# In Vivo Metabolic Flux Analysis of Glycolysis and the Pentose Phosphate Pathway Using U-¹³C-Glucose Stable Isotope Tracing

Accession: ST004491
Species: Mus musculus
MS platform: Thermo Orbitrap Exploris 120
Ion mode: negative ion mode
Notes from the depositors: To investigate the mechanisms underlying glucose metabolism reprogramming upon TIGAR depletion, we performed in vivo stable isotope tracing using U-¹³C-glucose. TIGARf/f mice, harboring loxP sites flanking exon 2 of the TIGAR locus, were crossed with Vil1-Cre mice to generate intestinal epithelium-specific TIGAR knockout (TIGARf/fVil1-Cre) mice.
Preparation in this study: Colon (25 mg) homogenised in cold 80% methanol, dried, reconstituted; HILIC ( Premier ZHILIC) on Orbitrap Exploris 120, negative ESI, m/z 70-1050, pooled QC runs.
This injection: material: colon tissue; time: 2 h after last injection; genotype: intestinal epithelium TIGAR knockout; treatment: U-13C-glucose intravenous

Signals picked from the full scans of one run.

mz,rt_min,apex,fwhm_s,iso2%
168.9894,8.44,8.3e5,11,-
112.0517,8.44,6.6e5,3,-
118.9269,8.44,3.1e5,11,-
89.0244,8.44,3.7e5,2,-
117.9287,8.45,1.2e6,5,-
89.0244,8.49,4.1e5,5,-
154.9474,8.49,2.6e5,8,-
98.9490,8.50,4.1e5,7,-
201.0255,8.52,3.7e5,7,-
211.9193,8.56,3.6e5,75,-
168.9894,8.57,8.7e5,6,-
118.9269,8.57,2.8e5,4,-
99.9257,8.57,2.5e5,20,-
117.9287,8.57,1.1e6,6,-
98.9490,8.58,3.7e5,3,-
89.0244,8.58,3.5e5,2,-
271.9404,8.59,5.8e5,137,-
154.9474,8.62,3.1e5,7,-
141.0169,8.63,5.3e5,6,-
89.0244,8.63,3.9e5,6,-
201.0255,8.63,2.9e5,2,-
190.9860,8.63,2.4e5,6,-
154.9474,8.64,2.9e5,2,-
117.9287,8.65,1.1e6,2,-
118.9269,8.65,2.9e5,3,-
98.9490,8.66,4.1e5,3,-
114.9341,8.67,5.4e5,15,-
154.9473,8.68,2.7e5,1,-
191.9838,8.69,3.8e5,24,-
172.9579,8.69,2.1e5,3,-
118.9269,8.69,3.3e5,4,-
117.9287,8.70,1.2e6,3,-
114.9341,8.71,5.2e5,3,-
98.9490,8.71,4.1e5,3,-
168.9894,8.72,9.7e5,3,-
89.0244,8.72,3.1e5,4,-
288.8988,8.73,3.5e5,124,-
117.9287,8.73,1.2e6,2,-
118.9269,8.74,2.9e5,2,-
98.9490,8.76,4.0e5,1,-
73.0295,8.76,2.2e5,12,-
134.8949,8.77,1.4e6,1,-
168.9894,8.77,9.8e5,4,-
158.9391,8.78,1.2e6,6,-
112.0517,8.78,5.9e5,4,-
99.9257,8.80,2.4e5,5,-
98.9491,8.80,4.0e5,4,-
134.0472,8.81,2.2e5,4,-
199.8510,8.82,2.5e5,19,-
172.9579,8.82,2.6e5,2,-
229.9298,8.83,6.6e5,131,-
98.9490,8.83,4.5e5,4,-
135.8948,8.84,2.2e5,2,-
89.0244,8.84,3.2e5,3,-
118.9269,8.85,3.2e5,5,-
168.9893,8.85,9.8e5,3,-
99.9258,8.87,2.4e5,3,-
112.0517,8.88,5.9e5,14,-
172.9579,8.90,2.6e5,5,-
117.9287,8.91,1.2e6,9,-
99.9257,8.91,2.3e5,3,-
199.8510,8.91,2.3e5,1,-
82.9541,8.91,2.1e5,12,-
118.9269,8.91,3.8e5,6,-
114.9341,8.91,5.7e5,5,-
168.9894,8.92,1.1e6,6,-
73.0295,8.92,2.2e5,9,-
89.0244,8.92,3.0e5,7,-
135.8948,8.96,2.2e5,5,-
294.8311,8.99,8.4e5,125,-
98.9490,8.99,4.0e5,4,-
172.9579,9.00,2.8e5,6,-
233.8671,9.01,3.3e5,86,-
117.9287,9.02,1.3e6,11,-
89.0244,9.03,2.6e5,4,-
172.9579,9.03,2.6e5,2,-
73.0295,9.04,2.2e5,2,-
114.9341,9.04,5.9e5,6,-
98.9490,9.04,3.5e5,2,-
316.7790,9.04,2.6e5,40,-
172.9579,9.04,2.5e5,1,-
99.9257,9.05,2.9e5,9,-
136.8917,9.06,6.6e5,15,-
98.9490,9.06,3.4e5,2,-
199.8510,9.06,2.9e5,15,-
161.9136,9.07,2.3e5,15,-
114.9341,9.08,5.9e5,3,-
295.8312,9.08,2.4e5,124,-
217.8539,9.10,1.1e6,33,-
118.9269,9.11,3.3e5,1,-
117.9287,9.12,1.3e6,2,-
114.9341,9.12,5.8e5,2,-
218.8519,9.13,2.8e5,151,-
202.0788,9.13,3.8e5,29,-
118.9269,9.14,3.2e5,2,-
159.9392,9.14,2.2e5,10,-
217.8539,9.14,1.1e6,4,-
112.0517,9.14,5.5e5,6,-
117.9287,9.15,1.3e6,2,-
118.9269,9.18,3.4e5,3,-
